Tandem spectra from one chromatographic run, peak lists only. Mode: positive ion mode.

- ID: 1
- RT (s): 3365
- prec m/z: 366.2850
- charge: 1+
m/z=56.9310 i=100, m/z=59.0000 i=26, m/z=68.9520 i=38, m/z=71.0290 i=29, m/z=74.0590 i=29,
m/z=83.0511 i=48, m/z=88.1040 i=29, m/z=95.1141 i=33, m/z=97.0960 i=26, m/z=100.9710 i=76,
m/z=134.9351 i=25, m/z=156.9510 i=28, m/z=330.9620 i=27, m/z=349.2230 i=65

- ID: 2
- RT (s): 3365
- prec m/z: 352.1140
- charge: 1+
m/z=54.9210 i=6, m/z=87.0931 i=3, m/z=95.0270 i=9, m/z=97.0090 i=5, m/z=99.0541 i=100,
m/z=101.0540 i=12, m/z=171.1411 i=3, m/z=200.9800 i=2, m/z=207.1160 i=4, m/z=219.9870 i=2,
m/z=282.1410 i=4, m/z=293.2981 i=2, m/z=334.1190 i=5, m/z=335.1680 i=7

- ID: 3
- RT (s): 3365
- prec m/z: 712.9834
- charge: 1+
m/z=353.8180 i=27, m/z=381.7430 i=63, m/z=423.7770 i=73, m/z=465.8250 i=48, m/z=481.1930 i=18,
m/z=507.8670 i=100, m/z=511.8241 i=54, m/z=539.9100 i=25, m/z=560.8380 i=29, m/z=575.8591 i=78,
m/z=576.2150 i=31, m/z=589.1310 i=28, m/z=603.0370 i=48, m/z=694.8150 i=19

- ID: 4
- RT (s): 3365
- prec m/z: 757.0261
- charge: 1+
m/z=184.1280 i=100, m/z=355.0600 i=25, m/z=357.7410 i=26, m/z=383.9080 i=34, m/z=424.9120 i=24,
m/z=440.7600 i=34, m/z=467.8720 i=44, m/z=508.7821 i=23, m/z=509.8091 i=58, m/z=523.0251 i=29,
m/z=525.0130 i=41, m/z=551.7191 i=42, m/z=552.0730 i=51, m/z=673.1400 i=39

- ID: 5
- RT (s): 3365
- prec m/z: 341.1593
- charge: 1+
m/z=56.9730 i=18, m/z=71.0210 i=16, m/z=73.0221 i=42, m/z=74.0330 i=19, m/z=83.0311 i=9,
m/z=85.0720 i=9, m/z=91.0100 i=100, m/z=92.0710 i=27, m/z=99.0351 i=24, m/z=100.0650 i=9,
m/z=108.9571 i=8, m/z=165.9911 i=9, m/z=282.1411 i=11, m/z=325.9690 i=29

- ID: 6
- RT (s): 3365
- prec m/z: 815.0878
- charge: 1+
m/z=183.9750 i=100, m/z=185.1060 i=10, m/z=382.0220 i=10, m/z=481.7550 i=9, m/z=482.1070 i=10,
m/z=492.6580 i=12, m/z=507.8030 i=22, m/z=533.7210 i=14, m/z=550.2911 i=19, m/z=577.0991 i=11,
m/z=619.0051 i=10, m/z=624.9380 i=10, m/z=721.2060 i=13, m/z=755.0540 i=20

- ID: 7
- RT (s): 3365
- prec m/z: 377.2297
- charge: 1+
m/z=73.9751 i=18, m/z=94.9891 i=17, m/z=102.1130 i=75, m/z=120.9310 i=15, m/z=141.9990 i=18,
m/z=151.1290 i=23, m/z=185.1190 i=19, m/z=211.2680 i=16, m/z=257.0821 i=15, m/z=318.1240 i=43,
m/z=332.2060 i=14, m/z=336.1280 i=100, m/z=360.3100 i=19, m/z=361.2990 i=15

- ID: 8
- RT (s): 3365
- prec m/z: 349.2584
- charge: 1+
m/z=57.0390 i=30, m/z=71.0860 i=15, m/z=98.8940 i=11, m/z=118.9990 i=13, m/z=120.9480 i=20,
m/z=122.9760 i=13, m/z=147.0520 i=100, m/z=149.0850 i=22, m/z=163.1050 i=12, m/z=213.1481 i=10,
m/z=228.9480 i=47, m/z=255.1431 i=12, m/z=307.1530 i=10, m/z=331.2120 i=9

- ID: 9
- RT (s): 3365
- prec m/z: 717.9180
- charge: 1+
m/z=183.9490 i=25, m/z=358.7410 i=57, m/z=388.8591 i=46, m/z=430.7900 i=78, m/z=473.0370 i=100,
m/z=487.7870 i=34, m/z=497.8971 i=26, m/z=500.9561 i=36, m/z=512.9400 i=23, m/z=514.8661 i=72,
m/z=525.9830 i=30, m/z=568.0680 i=26, m/z=610.0590 i=23, m/z=659.9100 i=31

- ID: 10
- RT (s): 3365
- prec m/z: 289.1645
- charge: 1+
m/z=56.9851 i=25, m/z=71.0140 i=21, m/z=95.0330 i=17, m/z=99.1340 i=100, m/z=121.0090 i=56,
m/z=123.1320 i=15, m/z=149.0490 i=22, m/z=161.1681 i=23, m/z=162.9831 i=24, m/z=187.0171 i=15,
m/z=215.0270 i=23, m/z=229.0470 i=47, m/z=246.9621 i=27, m/z=271.1350 i=54

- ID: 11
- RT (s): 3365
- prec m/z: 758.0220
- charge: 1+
m/z=184.0590 i=100, m/z=221.1810 i=14, m/z=299.0010 i=56, m/z=300.1090 i=21, m/z=301.0461 i=37,
m/z=355.1150 i=28, m/z=357.0410 i=17, m/z=359.0020 i=27, m/z=360.0130 i=16, m/z=361.1100 i=19,
m/z=417.0720 i=25, m/z=429.0530 i=17, m/z=431.0091 i=14, m/z=509.8670 i=11

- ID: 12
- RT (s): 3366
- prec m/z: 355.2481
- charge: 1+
m/z=56.9701 i=19, m/z=72.9810 i=78, m/z=91.0831 i=64, m/z=123.1590 i=6, m/z=146.9970 i=6,
m/z=149.0201 i=9, m/z=151.0790 i=5, m/z=165.0660 i=12, m/z=175.0380 i=5, m/z=249.1690 i=25,
m/z=267.1460 i=10, m/z=269.0090 i=18, m/z=277.1520 i=8, m/z=284.9701 i=100

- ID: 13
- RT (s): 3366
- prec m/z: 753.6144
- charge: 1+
m/z=86.0700 i=4, m/z=87.0700 i=3, m/z=183.7830 i=2, m/z=184.1580 i=100, m/z=185.0440 i=28,
m/z=186.0190 i=9, m/z=550.9791 i=3

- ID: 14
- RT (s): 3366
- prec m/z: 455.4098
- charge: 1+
m/z=71.0271 i=24, m/z=82.9971 i=19, m/z=118.0361 i=9, m/z=149.1400 i=21, m/z=167.1010 i=33,
m/z=183.0700 i=9, m/z=231.1720 i=100, m/z=356.0511 i=10, m/z=357.8921 i=18, m/z=371.8040 i=9,
m/z=386.0490 i=17, m/z=394.9201 i=9, m/z=413.8040 i=9, m/z=437.1490 i=15

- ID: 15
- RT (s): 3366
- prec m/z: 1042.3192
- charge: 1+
m/z=355.7910 i=32, m/z=382.9110 i=22, m/z=383.9350 i=23, m/z=425.6940 i=31, m/z=426.1131 i=34,
m/z=434.8390 i=13, m/z=440.6940 i=18, m/z=466.9380 i=17, m/z=467.9750 i=32, m/z=509.9101 i=34,
m/z=524.8320 i=21, m/z=549.7370 i=22, m/z=550.7180 i=22, m/z=551.8750 i=100

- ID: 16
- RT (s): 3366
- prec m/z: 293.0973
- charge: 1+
m/z=56.9801 i=10, m/z=58.9660 i=11, m/z=71.0130 i=4, m/z=95.0581 i=5, m/z=101.0710 i=61,
m/z=109.0750 i=4, m/z=120.9851 i=4, m/z=123.0140 i=100, m/z=148.8111 i=4, m/z=149.1221 i=5,
m/z=191.1560 i=4, m/z=196.9841 i=18, m/z=209.1161 i=4, m/z=236.9951 i=6

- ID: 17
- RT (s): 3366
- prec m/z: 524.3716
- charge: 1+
m/z=60.0390 i=3, m/z=71.0990 i=5, m/z=86.0010 i=5, m/z=95.1001 i=6, m/z=104.0591 i=69,
m/z=148.9870 i=3, m/z=184.0850 i=100, m/z=219.2120 i=2, m/z=276.2050 i=3, m/z=279.9841 i=3,
m/z=341.3070 i=6, m/z=471.2851 i=2, m/z=506.4460 i=27, m/z=524.3730 i=61

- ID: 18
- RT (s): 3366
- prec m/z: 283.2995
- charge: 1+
m/z=54.9880 i=11, m/z=88.0950 i=42, m/z=142.0630 i=100

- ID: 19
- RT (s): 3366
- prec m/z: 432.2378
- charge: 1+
m/z=56.9390 i=4, m/z=68.8940 i=4, m/z=73.9881 i=13, m/z=91.0100 i=7, m/z=99.0720 i=7,
m/z=106.9921 i=4, m/z=110.9551 i=5, m/z=119.0640 i=100, m/z=135.1170 i=38, m/z=148.9341 i=4,
m/z=281.3271 i=4, m/z=361.8800 i=13, m/z=414.1750 i=5, m/z=415.1790 i=6

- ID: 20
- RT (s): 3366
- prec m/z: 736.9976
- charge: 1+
m/z=356.6940 i=25, m/z=384.8150 i=59, m/z=399.7131 i=25, m/z=427.0860 i=26, m/z=468.8491 i=39,
m/z=483.8430 i=30, m/z=510.9450 i=70, m/z=525.8310 i=47, m/z=526.8730 i=21, m/z=552.9741 i=100,
m/z=584.9300 i=24, m/z=620.1041 i=21, m/z=658.8640 i=36, m/z=659.2460 i=29

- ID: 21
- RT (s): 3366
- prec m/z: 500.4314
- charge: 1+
m/z=74.0240 i=100, m/z=75.0460 i=26, m/z=102.0291 i=9, m/z=159.1141 i=5, m/z=203.1170 i=15,
m/z=204.1241 i=11, m/z=259.0690 i=6, m/z=332.9890 i=5, m/z=335.1720 i=6, m/z=358.9611 i=5,
m/z=389.3460 i=5, m/z=403.7250 i=6, m/z=441.1750 i=6, m/z=445.6760 i=11

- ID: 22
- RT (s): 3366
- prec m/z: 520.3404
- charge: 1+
m/z=86.1231 i=5, m/z=102.1350 i=34, m/z=104.0571 i=78, m/z=159.1640 i=5, m/z=166.9120 i=4,
m/z=184.0550 i=100, m/z=264.2971 i=11, m/z=299.0871 i=10, m/z=299.8980 i=12, m/z=332.9530 i=5,
m/z=430.0181 i=5, m/z=490.6890 i=4, m/z=502.2140 i=12, m/z=502.6100 i=6

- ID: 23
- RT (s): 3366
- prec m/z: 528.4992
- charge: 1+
m/z=84.9610 i=4, m/z=104.0370 i=62, m/z=125.0640 i=2, m/z=145.0300 i=2, m/z=184.0060 i=100,
m/z=258.0070 i=4, m/z=283.0680 i=3, m/z=403.7211 i=2, m/z=411.1350 i=4, m/z=451.2070 i=2,
m/z=511.4440 i=18

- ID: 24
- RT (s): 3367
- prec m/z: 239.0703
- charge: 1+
m/z=56.9460 i=41, m/z=58.9740 i=13, m/z=71.1040 i=13, m/z=73.0690 i=43, m/z=81.0431 i=13,
m/z=89.0500 i=24, m/z=91.0480 i=50, m/z=95.0310 i=18, m/z=105.0220 i=36, m/z=109.1011 i=16,
m/z=123.1350 i=21, m/z=161.0660 i=11, m/z=211.0060 i=14, m/z=221.0291 i=100

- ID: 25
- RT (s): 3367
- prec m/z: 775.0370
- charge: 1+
m/z=314.3900 i=44, m/z=355.6501 i=32, m/z=384.0470 i=29, m/z=425.8560 i=86, m/z=440.7340 i=34,
m/z=467.8820 i=70, m/z=482.8300 i=42, m/z=509.9660 i=100, m/z=513.7930 i=51, m/z=541.8521 i=68,
m/z=578.0220 i=54, m/z=590.9200 i=35, m/z=605.0180 i=52, m/z=714.9220 i=75

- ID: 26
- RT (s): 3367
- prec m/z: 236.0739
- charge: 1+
m/z=56.9091 i=42, m/z=58.0050 i=14, m/z=77.0100 i=9, m/z=95.0600 i=49, m/z=102.1290 i=7,
m/z=103.9631 i=10, m/z=105.0040 i=8, m/z=123.9330 i=7, m/z=140.9360 i=52, m/z=176.0811 i=8,
m/z=179.0940 i=13, m/z=180.0870 i=43, m/z=218.0860 i=8, m/z=219.0791 i=100

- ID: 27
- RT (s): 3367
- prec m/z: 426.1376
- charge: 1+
m/z=58.9380 i=4, m/z=101.0160 i=11, m/z=229.0130 i=40, m/z=230.7661 i=3, m/z=267.8881 i=3,
m/z=271.0040 i=38, m/z=289.1780 i=5, m/z=349.1400 i=13, m/z=354.9301 i=5, m/z=355.7600 i=100,
m/z=369.7140 i=3, m/z=383.7761 i=25, m/z=397.7010 i=5, m/z=409.1470 i=3

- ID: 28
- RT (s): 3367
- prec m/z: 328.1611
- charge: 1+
m/z=57.0170 i=6, m/z=73.0370 i=6, m/z=91.0310 i=6, m/z=99.0200 i=13, m/z=152.9670 i=3,
m/z=154.0980 i=3, m/z=177.0720 i=3, m/z=220.8190 i=8, m/z=221.1550 i=74, m/z=224.9960 i=35,
m/z=227.0310 i=3, m/z=232.9790 i=3, m/z=234.1601 i=3, m/z=238.9720 i=100

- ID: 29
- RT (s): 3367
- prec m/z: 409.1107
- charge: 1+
m/z=56.9870 i=8, m/z=69.0020 i=6, m/z=95.1270 i=7, m/z=97.0530 i=6, m/z=111.1031 i=5,
m/z=123.0860 i=4, m/z=228.9610 i=100, m/z=271.0511 i=91, m/z=333.1681 i=6, m/z=352.9651 i=8,
m/z=354.6570 i=8, m/z=367.0670 i=10, m/z=381.1951 i=10, m/z=382.8740 i=5

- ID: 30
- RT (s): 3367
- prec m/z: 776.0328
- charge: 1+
m/z=385.9341 i=51, m/z=429.8330 i=56, m/z=444.5330 i=35, m/z=471.7071 i=66, m/z=472.1280 i=33,
m/z=512.9740 i=30, m/z=513.6990 i=61, m/z=514.0050 i=83, m/z=517.7371 i=100, m/z=545.9330 i=56,
m/z=566.8420 i=33, m/z=580.7960 i=30, m/z=581.9940 i=49, m/z=719.0400 i=72

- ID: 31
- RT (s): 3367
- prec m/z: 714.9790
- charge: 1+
m/z=382.9050 i=20, m/z=383.7020 i=100, m/z=425.4791 i=34, m/z=425.8500 i=60, m/z=440.6640 i=34,
m/z=467.8621 i=64, m/z=471.8060 i=26, m/z=482.8000 i=32, m/z=509.9140 i=78, m/z=513.6591 i=39,
m/z=541.8940 i=28, m/z=577.9390 i=60, m/z=591.1560 i=25, m/z=605.0040 i=62

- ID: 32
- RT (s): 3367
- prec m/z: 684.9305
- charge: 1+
m/z=72.9960 i=23, m/z=91.0270 i=16, m/z=224.9551 i=14, m/z=355.0670 i=33, m/z=356.0601 i=39,
m/z=359.0650 i=60, m/z=359.9311 i=74, m/z=429.0870 i=24, m/z=430.1331 i=100, m/z=476.6590 i=12,
m/z=510.9380 i=21, m/z=518.7820 i=26, m/z=552.9230 i=25, m/z=621.0550 i=19

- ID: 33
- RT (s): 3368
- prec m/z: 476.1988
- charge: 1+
m/z=88.0370 i=25, m/z=142.0810 i=100, m/z=148.8941 i=19, m/z=166.9770 i=34, m/z=221.1220 i=29,
m/z=223.2041 i=33, m/z=226.9480 i=43, m/z=240.1110 i=25, m/z=297.1570 i=31, m/z=298.1350 i=29,
m/z=298.9810 i=22, m/z=300.0470 i=38, m/z=301.9621 i=24, m/z=372.2031 i=61

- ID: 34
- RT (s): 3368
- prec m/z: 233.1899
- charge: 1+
m/z=56.9971 i=100, m/z=69.0581 i=18, m/z=81.0101 i=22, m/z=107.1461 i=20, m/z=135.0701 i=26,
m/z=145.0940 i=19, m/z=149.0130 i=20, m/z=158.9330 i=28, m/z=163.0580 i=28, m/z=176.9991 i=49,
m/z=177.9840 i=29, m/z=187.0350 i=21, m/z=191.0910 i=31, m/z=215.2090 i=23

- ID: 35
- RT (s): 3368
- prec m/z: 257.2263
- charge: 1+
m/z=54.9830 i=40, m/z=56.9830 i=100, m/z=68.9450 i=32, m/z=71.0000 i=43, m/z=81.1110 i=47,
m/z=83.0370 i=35, m/z=85.1040 i=31, m/z=89.0540 i=25, m/z=97.0470 i=26, m/z=121.0211 i=43,
m/z=183.1061 i=62, m/z=201.1250 i=46, m/z=211.0621 i=32, m/z=229.1140 i=26

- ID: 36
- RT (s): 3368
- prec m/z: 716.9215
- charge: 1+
m/z=385.7420 i=75, m/z=400.9160 i=35, m/z=426.7770 i=43, m/z=427.8170 i=100, m/z=442.8050 i=34,
m/z=469.8550 i=91, m/z=484.8770 i=54, m/z=511.7830 i=62, m/z=512.1530 i=61, m/z=515.6981 i=50,
m/z=522.7750 i=39, m/z=543.7820 i=63, m/z=580.0180 i=67, m/z=607.0610 i=65

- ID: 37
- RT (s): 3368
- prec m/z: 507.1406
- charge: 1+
m/z=97.1001 i=10, m/z=123.0000 i=96, m/z=123.9591 i=42, m/z=139.0060 i=9, m/z=237.1170 i=10,
m/z=353.9090 i=35, m/z=367.6770 i=12, m/z=368.0201 i=8, m/z=381.7300 i=100, m/z=412.0430 i=14,
m/z=423.9131 i=24, m/z=465.8831 i=26, m/z=479.8521 i=10, m/z=490.3410 i=7

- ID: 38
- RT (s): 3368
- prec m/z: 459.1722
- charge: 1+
m/z=91.0810 i=29, m/z=149.0550 i=100, m/z=159.0760 i=27, m/z=166.9610 i=53, m/z=168.0580 i=27,
m/z=221.0421 i=46, m/z=222.0670 i=41, m/z=224.9800 i=84, m/z=225.9960 i=91, m/z=239.1430 i=72,
m/z=240.1180 i=61, m/z=299.0760 i=68, m/z=299.9980 i=66, m/z=383.3360 i=40

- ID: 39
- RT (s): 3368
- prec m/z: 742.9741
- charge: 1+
m/z=411.7870 i=47, m/z=425.7281 i=21, m/z=426.7350 i=36, m/z=441.7230 i=15, m/z=453.7730 i=51,
m/z=468.8531 i=38, m/z=482.7990 i=15, m/z=495.7330 i=24, m/z=496.0481 i=22, m/z=510.9360 i=79,
m/z=524.7730 i=28, m/z=537.9650 i=100, m/z=577.8320 i=15, m/z=619.8751 i=98

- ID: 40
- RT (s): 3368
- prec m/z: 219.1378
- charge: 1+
m/z=44.9190 i=45, m/z=54.9320 i=42, m/z=56.0050 i=20, m/z=82.9801 i=23, m/z=83.9640 i=20,
m/z=100.9880 i=34, m/z=111.0760 i=60, m/z=112.0900 i=66, m/z=123.1300 i=20, m/z=154.9570 i=34,
m/z=155.9660 i=100, m/z=160.1031 i=23, m/z=173.0450 i=21, m/z=174.0550 i=72

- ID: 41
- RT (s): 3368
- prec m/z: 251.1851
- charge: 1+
m/z=56.9710 i=77, m/z=58.9440 i=100, m/z=59.9820 i=30, m/z=99.1300 i=18, m/z=101.0961 i=35,
m/z=148.9611 i=34, m/z=149.9550 i=21, m/z=154.1240 i=23, m/z=191.0160 i=26, m/z=192.1600 i=12,
m/z=196.0571 i=70, m/z=224.1781 i=44, m/z=234.1420 i=79, m/z=235.1260 i=60

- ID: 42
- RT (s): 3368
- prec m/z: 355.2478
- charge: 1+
m/z=56.9391 i=34, m/z=72.9491 i=57, m/z=73.9950 i=32, m/z=85.0130 i=15, m/z=91.0500 i=59,
m/z=92.0800 i=15, m/z=149.0021 i=11, m/z=222.1211 i=10, m/z=250.2361 i=17, m/z=267.9850 i=12,
m/z=270.0181 i=18, m/z=284.9090 i=29, m/z=285.9780 i=100, m/z=338.3011 i=9

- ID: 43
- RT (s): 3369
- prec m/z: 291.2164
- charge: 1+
m/z=57.0010 i=18, m/z=58.9581 i=9, m/z=83.0191 i=7, m/z=95.0510 i=11, m/z=98.9161 i=8,
m/z=105.0530 i=22, m/z=109.0001 i=11, m/z=121.0520 i=100, m/z=134.9940 i=8, m/z=197.0051 i=55,
m/z=203.0910 i=9, m/z=212.9620 i=8, m/z=249.2771 i=11, m/z=273.1230 i=11

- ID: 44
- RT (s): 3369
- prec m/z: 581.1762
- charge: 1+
m/z=196.9970 i=51, m/z=198.0351 i=19, m/z=353.8440 i=48, m/z=381.9440 i=83, m/z=396.6520 i=18,
m/z=397.6951 i=15, m/z=412.0641 i=72, m/z=423.8930 i=100, m/z=465.9240 i=100, m/z=482.0630 i=12,
m/z=507.9491 i=22, m/z=537.8951 i=12, m/z=540.0610 i=14, m/z=550.1930 i=18

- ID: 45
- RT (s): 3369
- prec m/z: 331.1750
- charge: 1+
m/z=54.9371 i=9, m/z=56.9090 i=12, m/z=70.9891 i=10, m/z=72.9430 i=7, m/z=80.9930 i=7,
m/z=83.0160 i=9, m/z=95.0531 i=11, m/z=99.0100 i=100, m/z=107.9900 i=7, m/z=109.1020 i=6,
m/z=161.0861 i=6, m/z=229.0570 i=9, m/z=271.0560 i=15, m/z=313.2240 i=10

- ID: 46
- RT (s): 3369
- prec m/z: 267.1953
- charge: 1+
m/z=55.0751 i=23, m/z=56.8921 i=100, m/z=57.9351 i=47, m/z=68.9840 i=34, m/z=71.0701 i=36,
m/z=83.0830 i=36, m/z=96.9280 i=25, m/z=109.9930 i=20, m/z=130.9071 i=27, m/z=151.0681 i=23,
m/z=151.9500 i=21, m/z=212.1780 i=20, m/z=226.0991 i=31, m/z=233.0551 i=23

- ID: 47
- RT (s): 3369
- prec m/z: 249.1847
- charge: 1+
m/z=54.9340 i=24, m/z=56.9760 i=100, m/z=58.9920 i=67, m/z=81.0751 i=33, m/z=100.8890 i=35,
m/z=118.9301 i=23, m/z=122.1211 i=24, m/z=147.1750 i=22, m/z=161.0871 i=22, m/z=162.0690 i=32,
m/z=194.0340 i=26, m/z=204.0821 i=53, m/z=222.0260 i=41, m/z=232.2110 i=81

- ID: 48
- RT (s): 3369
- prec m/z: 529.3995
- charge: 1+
m/z=83.0280 i=3, m/z=86.0820 i=3, m/z=102.0161 i=32, m/z=103.0971 i=9, m/z=184.0200 i=100,
m/z=258.1090 i=4, m/z=393.3020 i=3, m/z=400.0520 i=3, m/z=412.4960 i=3, m/z=471.9180 i=3,
m/z=511.3940 i=27, m/z=511.9920 i=3

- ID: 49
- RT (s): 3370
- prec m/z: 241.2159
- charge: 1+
m/z=55.0091 i=57, m/z=56.9691 i=100, m/z=68.9670 i=44, m/z=71.0731 i=24, m/z=83.0910 i=41,
m/z=97.0980 i=59, m/z=105.0160 i=39, m/z=121.1580 i=40, m/z=181.1010 i=29, m/z=185.1810 i=39,
m/z=195.1280 i=29, m/z=213.0251 i=32, m/z=222.8660 i=32, m/z=223.2201 i=59

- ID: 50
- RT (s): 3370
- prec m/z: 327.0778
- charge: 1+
m/z=57.0271 i=6, m/z=72.9641 i=9, m/z=90.9440 i=11, m/z=99.0350 i=12, m/z=154.0260 i=3,
m/z=221.0201 i=79, m/z=225.0340 i=35, m/z=226.9990 i=7, m/z=229.0680 i=4, m/z=233.2660 i=3,
m/z=234.0370 i=8, m/z=239.0940 i=100, m/z=252.1990 i=3, m/z=310.1090 i=3

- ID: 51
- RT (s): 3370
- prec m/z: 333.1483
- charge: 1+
m/z=56.9750 i=18, m/z=71.0980 i=16, m/z=95.0101 i=21, m/z=97.0140 i=23, m/z=98.9930 i=28,
m/z=119.1270 i=23, m/z=133.1080 i=19, m/z=148.9100 i=17, m/z=163.0060 i=15, m/z=197.0641 i=100,
m/z=273.0551 i=15, m/z=287.2201 i=13, m/z=291.1391 i=34, m/z=315.1490 i=17

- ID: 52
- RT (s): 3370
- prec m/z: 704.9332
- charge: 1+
m/z=86.0450 i=6, m/z=184.1060 i=100, m/z=185.1131 i=10, m/z=412.7401 i=13, m/z=428.0750 i=6,
m/z=428.6741 i=10, m/z=454.7680 i=6, m/z=469.6651 i=9, m/z=496.8420 i=11, m/z=500.5830 i=6,
m/z=511.7730 i=18, m/z=538.7260 i=8, m/z=539.1010 i=12, m/z=620.9391 i=27

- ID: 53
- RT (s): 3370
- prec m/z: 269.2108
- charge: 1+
m/z=54.9851 i=28, m/z=56.9940 i=15, m/z=69.0250 i=9, m/z=81.0630 i=5, m/z=83.0150 i=6,
m/z=85.0741 i=5, m/z=97.0650 i=5, m/z=99.0530 i=100, m/z=125.0960 i=3, m/z=153.0470 i=3,
m/z=209.0931 i=3, m/z=213.1621 i=5, m/z=241.1301 i=4, m/z=251.1030 i=3

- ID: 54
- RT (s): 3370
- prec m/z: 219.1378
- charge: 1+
m/z=77.0141 i=20, m/z=78.0790 i=17, m/z=95.0350 i=100, m/z=95.9911 i=92, m/z=105.0020 i=16,
m/z=106.1110 i=12, m/z=140.9471 i=27, m/z=141.9641 i=30, m/z=158.9750 i=12, m/z=159.8260 i=11,
m/z=164.1080 i=8, m/z=174.0410 i=8, m/z=177.9070 i=29, m/z=205.0771 i=10

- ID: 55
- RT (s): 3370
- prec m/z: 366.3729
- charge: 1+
m/z=56.9430 i=67, m/z=59.0020 i=53, m/z=69.0500 i=39, m/z=71.0970 i=38, m/z=83.0090 i=22,
m/z=88.0700 i=34, m/z=100.0780 i=21, m/z=101.0290 i=100, m/z=111.0461 i=26, m/z=123.0721 i=36,
m/z=157.0950 i=25, m/z=331.3410 i=65, m/z=349.2200 i=22, m/z=356.8441 i=26

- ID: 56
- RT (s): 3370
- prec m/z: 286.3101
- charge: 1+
m/z=56.9820 i=100, m/z=69.1030 i=22, m/z=71.0380 i=41, m/z=81.0401 i=18, m/z=83.0731 i=20,
m/z=110.9600 i=28, m/z=113.0430 i=15, m/z=125.0310 i=30, m/z=163.0171 i=21, m/z=168.0230 i=19,
m/z=213.2491 i=18, m/z=244.0640 i=29, m/z=251.0361 i=18, m/z=268.1680 i=15

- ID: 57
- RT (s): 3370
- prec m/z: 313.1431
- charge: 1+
m/z=54.9860 i=47, m/z=56.9790 i=39, m/z=81.0070 i=36, m/z=91.0831 i=65, m/z=92.0591 i=38,
m/z=93.0680 i=25, m/z=121.1121 i=57, m/z=139.0721 i=100, m/z=149.0350 i=50, m/z=185.0170 i=20,
m/z=203.0701 i=76, m/z=225.1300 i=24, m/z=226.0831 i=34, m/z=227.0700 i=23

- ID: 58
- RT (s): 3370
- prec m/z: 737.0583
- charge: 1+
m/z=384.8170 i=48, m/z=426.7550 i=63, m/z=468.7020 i=66, m/z=469.1090 i=65, m/z=495.8720 i=31,
m/z=510.5990 i=46, m/z=511.0140 i=75, m/z=525.9340 i=98, m/z=537.8450 i=63, m/z=552.9580 i=100,
m/z=557.9171 i=31, m/z=584.9710 i=70, m/z=613.2740 i=31, m/z=658.8771 i=98

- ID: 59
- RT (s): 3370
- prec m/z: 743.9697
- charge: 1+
m/z=356.7930 i=11, m/z=400.6770 i=12, m/z=412.6510 i=27, m/z=412.9770 i=20, m/z=428.0510 i=10,
m/z=454.8100 i=40, m/z=469.8611 i=40, m/z=483.8841 i=11, m/z=496.9000 i=66, m/z=511.8281 i=86,
m/z=525.9030 i=18, m/z=538.9091 i=100, m/z=578.6600 i=16, m/z=620.9560 i=90

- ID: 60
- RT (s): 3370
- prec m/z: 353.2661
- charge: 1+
m/z=56.9600 i=100, m/z=69.0460 i=33, m/z=71.0320 i=40, m/z=95.1120 i=32, m/z=97.0860 i=37,
m/z=99.0660 i=54, m/z=100.1041 i=27, m/z=109.0640 i=19, m/z=111.1010 i=33, m/z=192.9300 i=27,
m/z=233.0880 i=49, m/z=264.9850 i=28, m/z=293.1720 i=37, m/z=311.0600 i=23

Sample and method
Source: Homo sapiens
Acquired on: Orbitrap Eclipse
Study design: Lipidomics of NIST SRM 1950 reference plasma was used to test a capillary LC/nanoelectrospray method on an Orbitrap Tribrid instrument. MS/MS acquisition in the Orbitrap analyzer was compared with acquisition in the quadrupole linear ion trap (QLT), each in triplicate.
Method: MS/MS in quadrupole linear ion trap
Material: plasma (NIST SRM 1950 reference material)
Title: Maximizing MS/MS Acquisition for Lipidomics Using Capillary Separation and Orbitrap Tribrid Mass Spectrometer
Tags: lipidomics, nanoLC, tribrid instrument
